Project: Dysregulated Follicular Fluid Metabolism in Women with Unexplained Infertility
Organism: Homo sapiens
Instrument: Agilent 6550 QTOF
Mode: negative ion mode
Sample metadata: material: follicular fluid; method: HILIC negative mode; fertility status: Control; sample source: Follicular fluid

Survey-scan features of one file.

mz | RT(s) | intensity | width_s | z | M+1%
696.9941 | 1110 | 5.6e2 | 14 | - | -
694.9927 | 1110 | 5.6e2 | 51 | - | -
626.9848 | 1110 | 5.6e2 | 31 | - | -
622.9893 | 1110 | 5.5e2 | 45 | - | -
886.9894 | 1110 | 5.4e2 | 10 | - | -
544.1928 | 1110 | 5.3e2 | 18 | - | -
461.1534 | 1110 | 5.3e2 | 30 | - | -
905.0113 | 1110 | 4.7e2 | 10 | - | -
323.0218 | 1111 | 9.3e2 | 105 | - | -
913.0162 | 1111 | 6.6e2 | 17 | - | -
415.1388 | 1111 | 6.5e2 | 52 | - | -
838.9967 | 1111 | 6.3e2 | 12 | - | -
764.9943 | 1111 | 5.8e2 | 14 | - | -
479.1637 | 1111 | 5.7e2 | 58 | - | -
881.0184 | 1111 | 5.6e2 | 12 | - | -
902.9957 | 1111 | 5.4e2 | 17 | - | -
193.0498 | 1111 | 4.8e2 | 15 | - | -
318.0864 | 1112 | 7.4e2 | 65 | - | -
710.9890 | 1112 | 6.2e2 | 53 | - | -
730.9929 | 1112 | 6.1e2 | 8 | - | -
945.0074 | 1112 | 5.7e2 | 52 | - | -
700.9944 | 1112 | 5.5e2 | 29 | - | -
877.0069 | 1112 | 5.4e2 | 20 | - | -
915.0008 | 1112 | 5.0e2 | 9 | - | -
998.9995 | 1112 | 4.6e2 | 13 | - | -
845.0039 | 1113 | 6.6e2 | 48 | - | -
871.0055 | 1113 | 6.5e2 | 69 | - | -
629.3737 | 1113 | 6.0e2 | 11 | - | -
349.0783 | 1113 | 5.8e2 | 17 | - | -
850.9964 | 1113 | 5.5e2 | 21 | - | -
995.0207 | 1113 | 5.0e2 | 14 | - | -
808.9856 | 1113 | 5.0e2 | 15 | - | -
941.0050 | 1113 | 4.6e2 | 14 | - | -
389.1077 | 1114 | 9.1e2 | 44 | - | -
716.9960 | 1114 | 8.0e2 | 34 | - | -
766.9975 | 1114 | 7.2e2 | 29 | - | -
781.0051 | 1114 | 7.1e2 | 65 | - | -
745.0017 | 1114 | 6.7e2 | 31 | - | -
758.9967 | 1114 | 5.9e2 | 19 | - | -
556.9870 | 1114 | 5.4e2 | 14 | - | -
966.9974 | 1114 | 5.3e2 | 12 | - | -
924.9982 | 1114 | 4.9e2 | 8 | - | -
794.5238 | 1114 | 4.7e2 | 12 | - | -
473.1595 | 1115 | 1.0e3 | 65 | - | -
112.9817 | 1115 | 9.9e2 | 32 | - | -
374.0864 | 1115 | 8.3e2 | 14 | - | -
328.0303 | 1115 | 7.4e2 | 11 | - | -
774.9962 | 1115 | 7.1e2 | 88 | - | -
784.9953 | 1115 | 5.5e2 | 13 | - | -
851.6467 | 1115 | 5.2e2 | 19 | - | -
922.9996 | 1115 | 4.6e2 | 22 | - | -
431.0806 | 1117 | 8.6e2 | 68 | - | -
333.0955 | 1117 | 8.3e2 | 48 | - | -
572.9991 | 1117 | 7.2e2 | 41 | - | -
743.0005 | 1117 | 6.5e2 | 15 | - | -
358.0834 | 1117 | 6.5e2 | 70 | - | -
714.9926 | 1117 | 6.2e2 | 30 | - | -
865.0104 | 1117 | 6.2e2 | 58 | - | -
574.9961 | 1117 | 5.8e2 | 21 | - | -
925.0099 | 1117 | 5.6e2 | 86 | - | -
943.0075 | 1117 | 5.3e2 | 18 | - | -
586.9960 | 1117 | 5.2e2 | 27 | - | -
907.0143 | 1117 | 4.7e2 | 12 | - | -
327.1903 | 1119 | 9.5e2 | 19 | - | -
425.0761 | 1119 | 8.6e2 | 26 | - | -
607.0008 | 1119 | 6.6e2 | 19 | - | -
391.0943 | 1119 | 6.4e2 | 14 | - | -
245.0899 | 1119 | 6.4e2 | 19 | - | -
980.9994 | 1119 | 5.1e2 | 9 | - | -
600.9874 | 1119 | 4.6e2 | 20 | - | -
590.9877 | 1121 | 7.5e2 | 48 | - | -
906.9995 | 1121 | 6.8e2 | 15 | - | -
688.9973 | 1121 | 6.8e2 | 48 | - | -
887.0010 | 1121 | 6.5e2 | 12 | - | -
670.9912 | 1121 | 6.1e2 | 17 | - | -
501.1635 | 1121 | 5.9e2 | 36 | - | -
656.9905 | 1121 | 5.7e2 | 43 | - | -
436.0590 | 1121 | 5.7e2 | 11 | - | -
787.0092 | 1121 | 5.6e2 | 15 | - | -
658.9881 | 1121 | 5.2e2 | 30 | - | -
478.9915 | 1121 | 5.0e2 | 18 | - | -
123.9445 | 1121 | 4.9e2 | 12 | - | -
298.0273 | 1122 | 9.5e2 | 146 | - | -
617.0535 | 1122 | 7.4e2 | 17 | - | -
672.9877 | 1122 | 7.3e2 | 29 | - | -
281.0492 | 1122 | 6.8e2 | 60 | - | -
365.0406 | 1122 | 6.6e2 | 29 | - | -
813.0110 | 1122 | 6.5e2 | 11 | - | -
488.1593 | 1122 | 6.3e2 | 9 | - | -
128.9944 | 1122 | 5.9e2 | 69 | - | -
467.2999 | 1122 | 5.0e2 | 57 | - | -
971.0078 | 1122 | 4.9e2 | 13 | - | -
268.7942 | 1122 | 4.8e2 | 9 | - | -
362.1281 | 1123 | 1.3e3 | 45 | - | -
828.1115 | 1123 | 9.4e2 | 205 | - | -
360.1297 | 1123 | 8.9e2 | 16 | - | -
502.1957 | 1123 | 7.5e2 | 109 | - | -
685.0006 | 1123 | 7.1e2 | 33 | - | -
249.9702 | 1123 | 6.9e2 | 22 | - | -
724.9874 | 1123 | 6.8e2 | 15 | - | -
700.9881 | 1123 | 6.8e2 | 12 | - | -
786.9961 | 1123 | 6.8e2 | 44 | - | -
930.9996 | 1123 | 6.7e2 | 19 | - | -
421.2991 | 1123 | 6.6e2 | 32 | - | -
748.9897 | 1123 | 6.2e2 | 5 | - | -
746.9881 | 1123 | 5.6e2 | 14 | - | -
690.9955 | 1123 | 5.5e2 | 6 | - | -
824.9878 | 1123 | 5.2e2 | 40 | - | -
847.6297 | 1123 | 4.7e2 | 23 | - | -
327.1936 | 1124 | 1.2e3 | 16 | - | -
788.9953 | 1124 | 7.6e2 | 60 | - | -
983.0130 | 1124 | 7.0e2 | 21 | - | -
869.0065 | 1124 | 6.7e2 | 20 | - | -
678.9860 | 1124 | 6.6e2 | 41 | - | -
495.2928 | 1124 | 6.4e2 | 26 | - | -
848.9930 | 1124 | 6.1e2 | 19 | - | -
632.9895 | 1124 | 5.6e2 | 16 | - | -
963.0081 | 1124 | 5.4e2 | 30 | - | -
953.0157 | 1124 | 5.2e2 | 13 | - | -
891.0118 | 1124 | 5.2e2 | 28 | - | -
991.0078 | 1124 | 5.0e2 | 28 | - | -
664.0862 | 1124 | 5.0e2 | 12 | - | -
516.2056 | 1124 | 5.0e2 | 7 | - | -
246.0498 | 1125 | 1.2e3 | 131 | - | -
443.1616 | 1125 | 9.3e2 | 68 | - | -
333.0968 | 1125 | 8.7e2 | 103 | - | -
734.9968 | 1125 | 7.5e2 | 102 | - | -
715.0033 | 1125 | 7.0e2 | 24 | - | -
764.9903 | 1125 | 5.8e2 | 15 | - | -
811.0015 | 1125 | 5.6e2 | 30 | - | -
937.0098 | 1125 | 5.5e2 | 15 | - | -
341.1893 | 1125 | 5.4e2 | 7 | - | -
668.9919 | 1125 | 5.4e2 | 10 | - | -
813.1304 | 1125 | 5.3e2 | 59 | - | -
578.9879 | 1125 | 5.3e2 | 5 | - | -
718.9984 | 1126 | 7.1e2 | 79 | - | -
712.9992 | 1126 | 6.4e2 | 46 | - | -
637.0013 | 1126 | 6.3e2 | 11 | - | -
847.0047 | 1126 | 5.9e2 | 11 | - | -
652.9961 | 1126 | 5.7e2 | 35 | - | -
897.0103 | 1126 | 5.5e2 | 16 | - | -
947.0075 | 1126 | 5.2e2 | 18 | - | -
576.9777 | 1126 | 5.2e2 | 13 | - | -
514.9828 | 1126 | 5.1e2 | 36 | - | -
570.9983 | 1126 | 5.0e2 | 9 | - | -
638.9939 | 1128 | 8.5e2 | 14 | - | -
622.9889 | 1128 | 7.2e2 | 24 | - | -
692.9901 | 1128 | 6.9e2 | 113 | - | -
654.9861 | 1128 | 6.5e2 | 20 | - | -
496.9880 | 1128 | 6.3e2 | 17 | - | -
919.0049 | 1128 | 5.4e2 | 76 | - | -
472.1611 | 1128 | 5.3e2 | 45 | - | -
979.0200 | 1128 | 5.3e2 | 9 | - | -
367.0499 | 1128 | 5.3e2 | 8 | - | -
929.0117 | 1128 | 5.2e2 | 17 | - | -
125.8955 | 1130 | 1.4e3 | 158 | - | -
217.0199 | 1130 | 1.1e3 | 139 | - | -
255.0421 | 1130 | 9.2e2 | 133 | - | -
765.0011 | 1130 | 8.9e2 | 23 | - | -
409.2606 | 1130 | 7.7e2 | 30 | - | -
415.0472 | 1130 | 7.7e2 | 100 | - | -
424.0836 | 1130 | 7.6e2 | 44 | - | -
310.9831 | 1130 | 6.4e2 | 81 | - | -
263.0459 | 1130 | 6.4e2 | 48 | - | -
933.0143 | 1130 | 5.1e2 | 29 | - | -
386.1386 | 1133 | 1.1e3 | 48 | - | -
368.2375 | 1133 | 9.6e2 | 192 | - | -
390.1136 | 1133 | 8.1e2 | 12 | - | -
383.1665 | 1133 | 7.7e2 | 14 | - | -
735.4421 | 1133 | 7.1e2 | 101 | - | -
702.9909 | 1133 | 6.6e2 | 17 | - | -
340.0327 | 1133 | 6.5e2 | 14 | - | -
825.0025 | 1133 | 6.5e2 | 26 | - | -
602.9880 | 1133 | 6.4e2 | 12 | - | -
915.0063 | 1133 | 4.8e2 | 12 | - | -
362.1238 | 1134 | 8.9e2 | 9 | - | -
528.2114 | 1134 | 8.1e2 | 77 | - | -
755.1261 | 1134 | 8.0e2 | 176 | - | -
606.9816 | 1134 | 7.4e2 | 14 | - | -
714.9817 | 1134 | 6.7e2 | 12 | - | -
420.1085 | 1134 | 6.0e2 | 7 | - | -
510.9926 | 1134 | 5.2e2 | 19 | - | -
702.9983 | 1135 | 8.7e2 | 123 | - | -
313.1553 | 1135 | 6.4e2 | 12 | - | -
651.0030 | 1135 | 6.4e2 | 52 | - | -
390.3047 | 1135 | 6.1e2 | 39 | - | -
855.0081 | 1135 | 5.9e2 | 35 | - | -
860.9955 | 1135 | 5.9e2 | 16 | - | -
901.0058 | 1135 | 5.7e2 | 47 | - | -
841.0162 | 1135 | 5.4e2 | 15 | - | -
421.2989 | 1135 | 5.4e2 | 5 | - | -
995.0113 | 1135 | 5.1e2 | 11 | - | -
167.0158 | 1136 | 1.5e3 | 88 | - | -
327.0161 | 1136 | 1.4e3 | 20 | - | -
328.0329 | 1136 | 8.6e2 | 20 | - | -
168.0267 | 1136 | 8.6e2 | 138 | - | -
682.9866 | 1136 | 7.0e2 | 33 | - | -
508.9826 | 1136 | 6.7e2 | 12 | - | -
358.0804 | 1136 | 6.1e2 | 11 | - | -
758.9902 | 1136 | 6.1e2 | 14 | - | -
773.0085 | 1136 | 5.9e2 | 16 | - | -
125.9415 | 1136 | 5.5e2 | 7 | - | -
971.0159 | 1136 | 5.4e2 | 21 | - | -
489.1507 | 1137 | 8.8e2 | 212 | - | -
742.9978 | 1137 | 7.8e2 | 43 | - | -
445.1595 | 1137 | 7.6e2 | 36 | - | -
372.1096 | 1137 | 6.7e2 | 13 | - | -
812.9998 | 1137 | 6.6e2 | 45 | - | -
867.0019 | 1137 | 6.6e2 | 77 | - | -
729.0011 | 1137 | 6.2e2 | 37 | - | -
323.0678 | 1137 | 6.1e2 | 38 | - | -
750.9983 | 1137 | 6.0e2 | 14 | - | -
346.0221 | 1137 | 5.9e2 | 13 | - | -
193.0498 | 1137 | 5.9e2 | 23 | - | -
857.0052 | 1137 | 5.8e2 | 30 | - | -
999.0091 | 1137 | 5.6e2 | 18 | - | -
487.0549 | 1137 | 5.4e2 | 21 | - | -
913.0137 | 1137 | 5.3e2 | 9 | - | -
215.9899 | 1137 | 5.2e2 | 13 | - | -
233.9977 | 1138 | 1.5e3 | 131 | - | -
485.1696 | 1138 | 1.2e3 | 41 | - | -
738.9940 | 1138 | 6.8e2 | 47 | - | -
819.0090 | 1138 | 6.8e2 | 17 | - | -
853.0013 | 1138 | 6.8e2 | 30 | - | -
162.8344 | 1138 | 6.1e2 | 48 | - | -
903.0084 | 1138 | 6.1e2 | 48 | - | -
422.0993 | 1138 | 6.0e2 | 33 | - | -
644.9973 | 1138 | 5.9e2 | 15 | - | -
840.9937 | 1138 | 5.9e2 | 10 | - | -
871.0021 | 1138 | 5.8e2 | 11 | - | -
646.9901 | 1138 | 5.8e2 | 26 | - | -
731.5091 | 1138 | 5.6e2 | 79 | - | -
939.0032 | 1138 | 5.0e2 | 35 | - | -
173.8244 | 1138 | 4.7e2 | 9 | - | -
330.0788 | 1140 | 1.4e3 | 103 | - | -
318.0535 | 1140 | 1.1e3 | 90 | - | -
325.0419 | 1140 | 1.0e3 | 19 | - | -
628.9856 | 1140 | 7.9e2 | 96 | - | -
658.9864 | 1140 | 7.6e2 | 47 | - | -
220.0583 | 1140 | 7.5e2 | 38 | - | -
686.9981 | 1140 | 7.5e2 | 67 | - | -
488.1535 | 1140 | 6.8e2 | 39 | - | -
945.0123 | 1140 | 6.4e2 | 77 | - | -
694.9900 | 1140 | 6.0e2 | 13 | - | -
779.0021 | 1140 | 5.9e2 | 23 | - | -
783.0048 | 1140 | 5.9e2 | 32 | - | -
404.1299 | 1140 | 5.5e2 | 19 | - | -
309.0424 | 1143 | 9.8e2 | 135 | - | -
785.0012 | 1143 | 7.3e2 | 31 | - | -
662.9900 | 1143 | 7.3e2 | 18 | - | -
805.0003 | 1143 | 6.4e2 | 26 | - | -
442.0927 | 1143 | 6.3e2 | 20 | - | -
564.9860 | 1143 | 6.1e2 | 20 | - | -
822.9969 | 1143 | 5.7e2 | 58 | - | -
590.9939 | 1143 | 5.4e2 | 12 | - | -
465.2898 | 1143 | 5.2e2 | 15 | - | -
397.1540 | 1143 | 4.7e2 | 11 | - | -
321.0699 | 1145 | 1.4e3 | 231 | - | -
182.9822 | 1145 | 7.8e2 | 13 | - | -
789.0064 | 1145 | 6.9e2 | 13 | - | -
654.9928 | 1145 | 6.1e2 | 11 | - | -
877.0221 | 1145 | 5.8e2 | 21 | - | -
152.8783 | 1145 | 5.8e2 | 14 | - | -
578.9863 | 1145 | 5.8e2 | 14 | - | -
514.9788 | 1145 | 5.8e2 | 71 | - | -
952.9946 | 1145 | 5.1e2 | 12 | - | -
606.9916 | 1146 | 8.9e2 | 13 | - | -
671.0020 | 1146 | 7.4e2 | 32 | - | -
608.9845 | 1146 | 7.0e2 | 34 | - | -
560.9950 | 1146 | 6.7e2 | 30 | - | -
644.9885 | 1146 | 6.4e2 | 41 | - | -
440.2705 | 1146 | 5.8e2 | 14 | - | -
513.1681 | 1146 | 5.6e2 | 51 | - | -
676.9869 | 1146 | 5.3e2 | 38 | - | -
425.0789 | 1147 | 1.1e3 | 25 | - | -
617.0518 | 1147 | 8.0e2 | 18 | - | -
374.0826 | 1147 | 7.6e2 | 26 | - | -
885.0092 | 1147 | 7.2e2 | 30 | - | -
941.0123 | 1147 | 6.1e2 | 23 | - | -
936.9976 | 1147 | 5.8e2 | 10 | - | -
838.9921 | 1147 | 5.7e2 | 16 | - | -
509.5502 | 1147 | 5.3e2 | 22 | - | -
943.0191 | 1147 | 4.9e2 | 16 | - | -
340.0386 | 1148 | 9.2e2 | 117 | - | -
868.9942 | 1148 | 6.6e2 | 20 | - | -
690.9962 | 1148 | 6.6e2 | 21 | - | -
680.9798 | 1148 | 6.5e2 | 16 | - | -
540.9887 | 1148 | 6.3e2 | 15 | - | -
481.1226 | 1148 | 5.6e2 | 18 | - | -
859.0058 | 1148 | 5.4e2 | 16 | - | -
957.0058 | 1148 | 4.7e2 | 16 | - | -
290.0583 | 1149 | 1.1e3 | 17 | - | -
592.9929 | 1149 | 7.9e2 | 87 | - | -
710.9919 | 1149 | 7.1e2 | 68 | - | -
763.0035 | 1149 | 6.4e2 | 44 | - | -
666.9900 | 1149 | 6.1e2 | 17 | - | -
809.0024 | 1149 | 5.9e2 | 37 | - | -
432.1318 | 1149 | 5.6e2 | 24 | - | -
883.0104 | 1149 | 5.2e2 | 17 | - | -
923.0081 | 1149 | 5.1e2 | 66 | - | -
997.0081 | 1149 | 5.1e2 | 24 | - | -
275.0457 | 1151 | 1.6e3 | 62 | - | -
748.9935 | 1151 | 6.6e2 | 18 | - | -
147.0035 | 1151 | 6.1e2 | 28 | - | -
232.9193 | 1151 | 6.0e2 | 14 | - | -
530.9867 | 1151 | 5.5e2 | 34 | - | -
365.0408 | 1154 | 7.1e2 | 86 | - | -
281.0491 | 1154 | 7.0e2 | 92 | - | -
772.9965 | 1154 | 6.5e2 | 49 | - | -
496.9826 | 1154 | 6.5e2 | 33 | - | -
433.1621 | 1154 | 6.3e2 | 14 | - | -
899.0040 | 1154 | 6.1e2 | 64 | - | -
932.9995 | 1154 | 5.9e2 | 30 | - | -
778.9893 | 1154 | 5.8e2 | 19 | - | -
636.9919 | 1154 | 5.8e2 | 21 | - | -
631.4922 | 1154 | 5.7e2 | 73 | - | -
873.0064 | 1154 | 5.6e2 | 29 | - | -
313.1593 | 1154 | 5.6e2 | 19 | - | -
403.1250 | 1154 | 5.5e2 | 15 | - | -
917.0077 | 1154 | 5.2e2 | 52 | - | -
401.0681 | 1154 | 5.0e2 | 25 | - | -
983.0084 | 1154 | 5.0e2 | 41 | - | -
698.9999 | 1156 | 8.2e2 | 52 | - | -
442.1327 | 1156 | 7.9e2 | 87 | - | -
602.9966 | 1156 | 7.3e2 | 91 | - | -
843.0005 | 1156 | 6.9e2 | 60 | - | -
360.1264 | 1156 | 6.8e2 | 41 | - | -
783.3722 | 1156 | 6.8e2 | 74 | - | -
853.0124 | 1156 | 6.7e2 | 24 | - | -
544.1922 | 1156 | 6.4e2 | 17 | - | -
754.9882 | 1156 | 6.4e2 | 14 | - | -
524.9924 | 1156 | 6.0e2 | 28 | - | -
134.0424 | 1156 | 5.8e2 | 30 | - | -
985.0015 | 1156 | 5.4e2 | 15 | - | -
717.4885 | 1156 | 5.2e2 | 34 | - | -
709.0749 | 1157 | 1.6e3 | 106 | 1 | 36
485.1685 | 1157 | 1.1e3 | 46 | - | -
457.1711 | 1157 | 9.2e2 | 25 | - | -
637.0071 | 1157 | 9.0e2 | 55 | - | -
169.0107 | 1157 | 8.6e2 | 22 | - | -
680.9954 | 1157 | 7.7e2 | 34 | - | -
714.9956 | 1157 | 7.7e2 | 26 | - | -
907.0069 | 1157 | 7.1e2 | 52 | - | -
249.9691 | 1157 | 6.8e2 | 20 | - | -
765.0067 | 1157 | 6.8e2 | 27 | - | -
787.0014 | 1157 | 6.7e2 | 9 | - | -
777.0008 | 1157 | 6.7e2 | 55 | - | -
769.0032 | 1157 | 6.7e2 | 45 | - | -
828.9968 | 1157 | 6.5e2 | 24 | - | -
797.0002 | 1157 | 6.1e2 | 44 | - | -
915.0105 | 1157 | 5.9e2 | 17 | - | -
913.0054 | 1157 | 5.7e2 | 24 | - | -
911.0064 | 1157 | 5.3e2 | 64 | - | -
431.1639 | 1159 | 1.1e3 | 32 | - | -
425.0741 | 1159 | 8.9e2 | 18 | - | -
542.1927 | 1159 | 8.4e2 | 93 | - | -
688.9994 | 1159 | 8.1e2 | 70 | - | -
733.0027 | 1159 | 7.6e2 | 92 | - | -
793.0005 | 1159 | 7.5e2 | 42 | - | -
929.0183 | 1159 | 6.8e2 | 11 | - | -
638.9948 | 1159 | 6.5e2 | 18 | - | -
861.0042 | 1159 | 5.7e2 | 25 | - | -
177.0372 | 1159 | 5.7e2 | 14 | - | -
946.9951 | 1159 | 5.6e2 | 20 | - | -
646.9925 | 1159 | 5.5e2 | 23 | - | -
629.3737 | 1159 | 4.8e2 | 27 | - | -
330.0738 | 1160 | 1.2e3 | 10 | - | -
438.2714 | 1160 | 9.2e2 | 148 | - | -
610.9873 | 1160 | 7.2e2 | 17 | - | -
701.0026 | 1160 | 6.9e2 | 10 | - | -
622.9874 | 1160 | 6.9e2 | 58 | - | -
341.1868 | 1160 | 6.9e2 | 15 | - | -
369.1115 | 1160 | 6.6e2 | 16 | - | -
943.0067 | 1160 | 6.2e2 | 25 | - | -
428.1094 | 1160 | 6.2e2 | 15 | - | -
877.0118 | 1160 | 5.7e2 | 14 | - | -
499.1534 | 1160 | 5.4e2 | 13 | - | -
308.0302 | 1160 | 5.4e2 | 18 | - | -
283.0363 | 1163 | 1.2e3 | 146 | - | -
473.1626 | 1163 | 1.0e3 | 14 | - | -
118.0256 | 1163 | 9.5e2 | 147 | - | -
263.0445 | 1163 | 6.7e2 | 10 | - | -
478.9924 | 1163 | 5.7e2 | 58 | - | -
980.9957 | 1163 | 5.5e2 | 36 | - | -
742.9923 | 1165 | 7.6e2 | 47 | - | -
220.0577 | 1165 | 7.1e2 | 58 | - | -
763.0028 | 1165 | 6.9e2 | 44 | - | -
676.9982 | 1165 | 6.7e2 | 39 | - | -
790.9925 | 1165 | 6.1e2 | 50 | - | -
772.9888 | 1165 | 5.6e2 | 16 | - | -
608.9920 | 1167 | 7.8e2 | 13 | - | -
360.0982 | 1167 | 7.7e2 | 49 | - | -
724.9968 | 1167 | 7.4e2 | 81 | - | -
328.0284 | 1167 | 6.9e2 | 45 | - | -
895.0163 | 1167 | 6.6e2 | 21 | - | -
580.9883 | 1167 | 6.3e2 | 27 | - | -
467.2999 | 1167 | 6.1e2 | 24 | - | -
927.0167 | 1167 | 5.5e2 | 57 | - | -
955.0077 | 1167 | 5.2e2 | 41 | - | -
297.0511 | 1167 | 5.1e2 | 17 | - | -
